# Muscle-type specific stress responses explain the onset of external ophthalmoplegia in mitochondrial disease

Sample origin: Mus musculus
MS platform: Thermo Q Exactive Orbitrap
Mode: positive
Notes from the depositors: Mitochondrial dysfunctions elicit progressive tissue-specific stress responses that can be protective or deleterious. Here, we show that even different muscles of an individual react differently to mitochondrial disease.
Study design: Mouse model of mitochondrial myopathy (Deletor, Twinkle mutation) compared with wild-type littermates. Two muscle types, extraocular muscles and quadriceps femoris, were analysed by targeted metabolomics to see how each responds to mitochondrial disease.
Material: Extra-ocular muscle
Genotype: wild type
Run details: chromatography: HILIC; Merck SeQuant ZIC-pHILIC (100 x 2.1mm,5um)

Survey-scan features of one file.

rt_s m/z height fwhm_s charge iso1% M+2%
377 131.070 1.3e5 20 - - -
377 201.087 1.3e5 8 - - -
378 237.087 1.6e6 13 1 17 -
378 532.253 7.2e5 14 1 23 -
378 262.128 5.1e5 10 - - -
378 262.116 3.8e5 36 - - -
378 216.123 2.0e5 14 - - -
378 219.097 2.0e5 9 - - -
378 299.170 1.4e5 17 - - -
378 79.054 1.4e5 10 - - -
378 229.136 1.4e5 10 - - -
378 400.177 1.3e5 7 - - -
378 251.128 1.3e5 12 - - -
378 222.170 1.2e5 16 - - -
378 441.186 1.2e5 7 - - -
378 174.055 1.2e5 8 - - -
378 395.127 1.1e5 10 - - -
378 283.140 1.1e5 9 - - -
378 476.229 1.0e5 14 - - -
378 250.128 9.7e4 26 - - -
378 57.288 9.5e4 28 - - -
379 82.053 1.1e6 14 - - -
379 130.086 9.3e5 20 - - -
379 229.143 5.3e5 29 - - -
379 229.164 3.7e5 19 - - -
379 303.071 2.7e5 8 - - -
379 260.124 2.5e5 7 - - -
379 107.049 2.2e5 16 - - -
379 150.063 1.2e5 10 - - -
379 119.072 1.0e5 13 - - -
380 103.054 1.2e6 14 - - -
380 332.170 1.2e6 14 1 17 -
380 331.165 3.1e5 12 - - -
380 91.054 3.1e5 16 - - -
380 77.038 3.1e5 13 - - -
380 232.129 2.5e5 15 - - -
380 137.075 2.1e5 13 - - -
380 195.088 1.5e5 17 - - -
380 156.077 1.2e5 10 - - -
380 166.313 1.1e5 19 - - -
380 405.221 1.1e5 12 - - -
380 303.122 1.0e5 8 - - -
382 118.065 7.7e5 16 - - -
382 203.103 2.8e5 17 - - -
382 377.174 1.6e5 16 - - -
382 410.217 1.2e5 12 - - -
383 166.092 1.6e6 16 - - -
383 166.094 1.6e6 16 - - -
383 131.049 1.1e6 15 1 11 -
383 149.060 9.4e5 9 - - -
383 167.083 8.8e5 15 - - -
383 190.086 7.6e5 15 1 11 -
383 166.028 3.9e5 5 - - -
383 231.161 3.1e5 10 - - -
383 88.039 2.8e5 14 - - -
383 166.100 2.5e5 16 - - -
383 120.085 2.4e5 14 - - -
383 113.034 1.8e5 12 - - -
383 290.123 9.8e4 20 - - -
384 302.160 6.6e5 17 1 20 -
384 144.081 5.3e5 16 - - -
384 328.150 5.0e5 13 - - -
384 318.191 4.8e5 27 - - -
384 164.037 2.6e5 17 - - -
384 166.109 2.4e5 7 - - -
384 137.086 2.2e5 13 - - -
384 165.859 1.2e5 15 - - -
384 234.077 1.0e5 13 - - -
384 288.253 9.8e4 19 - - -
385 281.140 1.6e6 36 - - -
385 445.222 7.7e5 16 - - -
385 166.096 6.1e5 14 - - -
385 227.139 4.2e5 29 - - -
385 404.217 3.4e5 16 - - -
385 93.070 3.0e5 15 - - -
385 263.130 2.5e5 29 - - -
385 222.054 2.2e5 10 - - -
385 206.102 1.7e5 17 - - -
385 410.155 1.5e5 14 - - -
385 208.116 1.4e5 17 - - -
385 236.141 1.4e5 16 - - -
385 166.315 1.1e5 6 - - -
385 330.166 1.0e5 14 - - -
385 524.182 9.6e4 13 - - -
386 101.060 2.0e6 30 1 7 -
386 71.049 1.6e6 16 - - -
386 160.097 1.2e6 30 1 10 -
386 131.045 5.8e5 12 - - -
386 166.143 3.3e5 13 - - -
386 229.166 2.8e5 11 - - -
386 166.064 2.0e5 8 - - -
386 402.192 1.3e5 14 - - -
386 70.065 1.2e5 16 - - -
386 506.202 1.1e5 9 - - -
387 82.053 1.1e6 14 - - -
387 83.049 1.0e6 29 - - -
387 523.225 4.9e5 28 - - -
387 166.073 3.8e5 20 - - -
387 126.066 3.1e5 19 - - -
387 172.116 3.0e5 49 - - -
387 112.076 2.7e5 26 - - -
387 275.171 2.4e5 10 - - -
387 245.077 2.4e5 17 - - -
387 120.086 1.7e5 14 - - -
387 133.061 1.5e5 19 - - -
387 146.027 1.5e5 24 - - -
387 279.059 1.1e5 13 - - -
389 404.185 1.6e6 26 - - -
389 276.180 9.0e5 21 1 19 -
389 330.059 4.3e5 14 - - -
389 120.074 3.4e5 23 - - -
389 280.144 3.0e5 21 - - -
389 248.237 2.4e5 48 - - -
389 226.082 2.0e5 24 - - -
389 311.101 1.7e5 13 - - -
389 80.049 1.6e5 17 - - -
389 391.284 1.5e5 12 - - -
389 312.101 1.5e5 26 - - -
389 260.149 1.0e5 14 - - -
389 64.016 9.4e4 15 - - -
390 298.167 9.3e5 35 - - -
390 215.139 2.8e5 16 - - -
390 221.092 2.5e5 16 - - -
390 246.133 1.3e5 31 - - -
390 283.129 1.2e5 15 - - -
390 73.016 1.1e5 92 - - -
390 74.071 9.7e4 13 - - -
391 384.203 2.2e5 19 - - -
391 319.096 1.9e5 14 - - -
391 303.121 1.6e5 13 - - -
391 524.228 1.3e5 27 - - -
391 295.123 1.2e5 20 - - -
391 271.140 1.1e5 19 - - -
393 405.188 3.5e5 29 - - -
393 269.124 2.7e5 16 - - -
393 282.143 2.1e5 33 - - -
393 72.053 1.2e5 24 - - -
393 118.082 1.1e5 11 - - -
393 245.119 1.0e5 19 - - -
393 183.088 9.7e4 8 - - -
394 159.063 4.1e5 15 - - -
394 86.060 3.7e5 34 - - -
394 137.027 2.1e5 28 - - -
394 203.081 1.5e5 13 - - -
394 237.054 1.0e5 11 - - -
396 362.086 1.2e6 16 1 10 -
396 159.076 5.6e5 17 - - -
396 139.098 4.0e5 17 - - -
396 89.060 3.8e5 30 - - -
396 139.085 2.5e5 27 - - -
396 194.048 2.1e5 17 - - -
396 237.114 1.9e5 31 - - -
396 191.103 1.0e5 9 - - -
396 213.123 1.0e5 10 - - -
397 138.043 1.4e6 5 - - -
397 76.039 1.3e5 17 - - -
398 277.062 9.4e5 37 1 8 -
398 600.184 1.8e5 12 - - -
398 202.144 9.5e4 9 - - -
399 239.118 4.3e5 23 - - -
400 137.040 1.5e6 6 - - -
400 59.061 1.1e6 20 - - -
400 161.092 8.2e5 22 - - -
400 261.088 4.6e5 34 - - -
400 715.301 2.8e5 14 1 36 -
400 98.060 1.1e5 13 - - -
401 82.053 1.1e6 24 - - -
401 478.208 7.6e5 16 - - -
401 241.110 5.6e5 20 - - -
401 254.140 3.9e5 22 - - -
401 297.170 3.1e5 35 - - -
401 118.050 1.6e5 12 - - -
401 518.238 1.2e5 6 - - -
401 143.107 1.0e5 8 - - -
401 371.315 9.6e4 17 - - -
403 188.164 2.9e5 27 - - -
403 55.029 1.9e5 7 - - -
403 279.159 1.6e5 12 - - -
403 99.091 1.3e5 27 - - -
403 253.144 1.2e5 21 - - -
404 250.105 8.0e5 21 - - -
404 342.169 7.8e5 15 - - -
404 239.116 4.7e5 12 - - -
404 150.112 3.5e5 50 - - -
404 138.030 2.9e5 17 - - -
404 239.122 2.3e5 12 - - -
404 187.091 1.7e5 17 - - -
404 142.123 1.2e5 13 - - -
405 132.077 2.4e5 9 - - -
405 67.029 1.9e5 22 - - -
405 397.126 1.7e5 12 - - -
405 284.163 1.4e5 10 - - -
405 399.190 1.3e5 13 - - -
406 178.072 7.8e5 17 - - -
406 329.005 5.0e5 152 - - -
406 303.128 4.0e5 21 - - -
406 479.199 3.5e5 14 - - -
406 428.204 3.1e5 19 - - -
406 183.102 2.8e5 33 - - -
406 297.130 2.7e5 17 - - -
406 55.029 2.5e5 14 - - -
406 307.151 1.8e5 20 - - -
407 164.092 1.4e6 98 - - -
407 159.028 1.0e6 24 - - -
407 182.104 5.7e5 17 - - -
407 450.193 3.9e5 26 - - -
407 160.062 2.9e5 19 - - -
407 205.143 2.4e5 19 - - -
407 266.123 2.1e5 9 - - -
407 515.160 1.5e5 15 - - -
407 59.775 1.3e5 17 - - -
408 59.061 1.3e6 8 - - -
408 137.037 1.2e6 9 - - -
408 137.003 8.9e5 14 - - -
408 81.045 6.2e5 115 - - -
408 274.081 4.0e5 12 - - -
408 149.117 3.3e5 30 - - -
408 102.091 2.9e5 30 - - -
408 110.035 2.4e5 9 - - -
408 312.111 2.0e5 24 - - -
408 224.114 1.5e5 23 - - -
408 211.133 1.1e5 5 - - -
409 154.072 7.9e5 13 - - -
409 137.054 7.6e5 14 - - -
409 100.076 6.1e5 167 - - -
409 217.118 3.5e5 16 - - -
409 171.076 2.6e5 12 - - -
409 73.065 1.9e5 21 - - -
409 189.087 1.6e5 7 - - -
409 136.038 1.5e5 21 - - -
409 106.086 1.3e5 30 - - -
411 186.087 2.0e6 16 - - -
411 187.108 8.7e5 19 - - -
411 119.035 7.9e5 16 - - -
411 137.087 7.5e5 14 - - -
411 137.035 6.2e5 9 - - -
411 197.113 5.6e5 12 - - -
411 295.066 3.9e5 17 - - -
411 137.028 3.0e5 17 - - -
411 371.315 1.2e5 8 - - -
411 165.095 1.1e5 34 - - -
411 256.175 1.0e5 27 - - -
412 137.053 1.7e6 13 - - -
412 175.002 1.4e6 21 - - -
412 198.087 1.3e6 14 - - -
412 191.085 1.2e6 17 - - -
412 88.076 8.7e5 42 - - -
412 246.123 4.8e5 15 1 21 -
412 135.067 3.3e5 9 - - -
412 157.097 2.6e5 24 - - -
412 311.040 2.3e5 16 - - -
412 137.033 2.2e5 7 - - -
412 84.044 2.2e5 8 - - -
412 234.206 1.6e5 13 - - -
412 264.124 1.6e5 12 - - -
412 231.160 1.3e5 17 - - -
413 197.078 7.4e5 13 - - -
413 190.082 6.8e5 9 - - -
413 146.081 3.0e5 19 - - -
413 168.123 2.8e5 14 - - -
413 154.063 1.8e5 6 - - -
413 90.091 1.7e5 28 - - -
413 95.060 1.6e5 10 - - -
414 62.037 6.7e5 6 - - -
414 239.148 1.7e5 17 - - -
415 61.052 2.3e5 7 - - -
415 104.107 2.2e5 14 - - -
416 240.103 2.0e5 8 - - -
416 246.206 1.4e5 40 - - -
418 142.086 1.2e5 10 - - -
420 597.201 1.5e5 17 - - -
420 146.106 1.5e5 15 - - -
420 200.085 1.4e5 26 - - -
421 407.206 6.6e5 158 1 17 -
421 381.070 1.9e5 7 - - -
421 495.142 1.2e5 22 - - -
422 353.145 1.7e5 61 - - -
422 282.279 1.5e5 31 - - -
423 62.043 1.6e6 9 - - -
423 59.073 2.2e5 12 - - -
425 78.066 1.3e5 27 - - -
426 62.037 1.2e6 22 - - -
427 58.065 4.9e5 19 - - -
427 364.136 4.7e5 22 1 29 -
429 228.098 6.8e5 23 - - -
429 328.223 3.7e5 34 1 20 -
429 219.097 2.7e5 38 - - -
429 166.053 1.5e5 15 - - -
429 186.185 1.4e5 48 - - -
429 205.119 1.1e5 15 - - -
430 122.069 3.2e5 17 - - -
430 219.086 3.0e5 28 - - -
430 455.187 1.4e5 15 - - -
432 85.028 3.8e5 9 - - -
432 123.076 9.7e4 9 - - -
433 243.170 1.1e5 10 - - -
434 112.050 6.0e5 24 - - -
434 370.200 5.4e5 17 - - -
434 237.097 3.7e5 21 - - -
434 132.094 3.4e5 16 - - -
434 129.102 2.5e5 19 - - -
434 266.151 2.3e5 10 - - -
434 327.141 1.5e5 15 - - -
434 162.112 1.2e5 5 - - -
435 184.064 4.0e5 13 - - -
435 144.081 1.6e5 12 - - -
435 89.071 1.2e5 28 - - -
435 264.169 1.2e5 16 - - -
435 288.253 1.0e5 7 - - -
436 132.096 7.9e5 9 - - -
436 246.108 2.2e5 19 - - -
436 197.059 1.9e5 16 - - -
436 381.085 1.5e5 23 - - -
436 328.160 1.3e5 7 - - -
437 58.065 1.0e6 14 - - -
437 191.102 9.4e5 24 - - -
437 688.154 2.3e5 17 - - -
437 193.155 1.8e5 5 - - -
437 200.165 1.3e5 14 - - -
437 160.097 1.2e5 12 - - -
437 212.149 1.2e5 15 - - -
437 240.143 9.7e4 16 - - -
439 368.191 8.4e5 14 1 23 -
439 370.233 6.8e5 17 - - -
439 518.237 2.7e5 14 - - -
439 204.203 2.3e5 9 - - -
439 104.107 2.1e5 12 - - -
439 117.102 1.7e5 13 - - -
439 193.134 1.2e5 9 - - -
439 328.138 9.6e4 17 - - -
440 490.198 9.2e5 15 1 23 -
440 85.028 8.6e5 8 - - -
440 261.127 8.2e5 21 - - -
440 200.237 7.2e5 36 - - -
440 134.081 3.5e5 15 - - -
440 217.097 3.0e5 17 - - -
440 397.059 2.1e5 14 - - -
440 310.176 1.9e5 61 - - -
440 101.060 1.5e5 21 - - -
441 173.128 8.0e5 16 1 19 -
441 204.110 5.3e5 13 - - -
441 201.241 1.8e5 10 - - -
441 171.076 1.5e5 16 - - -
441 331.002 1.3e5 14 - - -
441 391.283 1.1e5 8 - - -
442 82.053 1.5e6 121 - - -
442 132.098 1.2e6 7 - - -
442 141.066 8.6e5 17 - - -
442 116.107 7.7e5 27 - - -
442 153.066 4.3e5 16 - - -
442 132.110 4.2e5 6 - - -
442 212.118 2.6e5 105 - - -
442 225.131 2.4e5 14 - - -
442 132.063 2.3e5 8 - - -
442 120.090 1.6e5 14 - - -
442 371.237 1.6e5 12 - - -
442 269.137 1.2e5 15 - - -
443 145.061 1.9e6 16 1 10 -
443 102.055 1.6e6 9 - - -
443 276.155 7.1e5 14 - - -
443 84.044 7.0e5 15 - - -
443 102.091 4.8e5 27 - - -
443 214.090 3.6e5 29 - - -
443 159.076 2.6e5 21 - - -
443 106.086 2.3e5 21 - - -
443 132.118 2.3e5 13 - - -
443 142.086 2.1e5 16 - - -
443 70.065 1.7e5 9 - - -
443 73.065 1.3e5 19 - - -
444 58.065 1.4e6 10 - - -
444 308.181 8.1e5 16 - - -
444 244.118 6.9e5 17 - - -
444 263.196 2.1e5 9 - - -
444 183.102 1.9e5 12 - - -
444 177.087 1.8e5 10 - - -
446 85.028 1.9e6 6 - - -
446 132.106 7.5e5 17 - - -
447 102.055 1.6e6 7 - - -
447 216.123 7.1e5 20 1 19 -
447 204.042 5.3e5 7 - - -
447 172.060 2.6e5 14 - - -
448 204.110 2.0e6 7 - - -
448 148.060 3.7e5 34 - - -
448 286.159 3.1e5 15 - - -
448 234.133 2.9e5 34 - - -
448 165.076 2.0e5 14 - - -
449 204.150 7.9e5 10 - - -
449 212.090 2.0e5 14 - - -
450 59.073 1.2e6 10 - - -
450 156.138 1.1e6 8 - - -
450 320.181 3.7e5 20 - - -
450 146.980 3.1e5 16 - - -
450 115.087 1.9e5 15 - - -
450 190.090 1.9e5 15 - - -
451 204.091 9.3e5 5 - - -
451 209.092 4.1e5 16 - - -
451 229.161 2.9e5 10 - - -
451 173.092 2.5e5 12 - - -
451 221.092 2.4e5 7 - - -
453 491.226 2.2e5 20 - - -
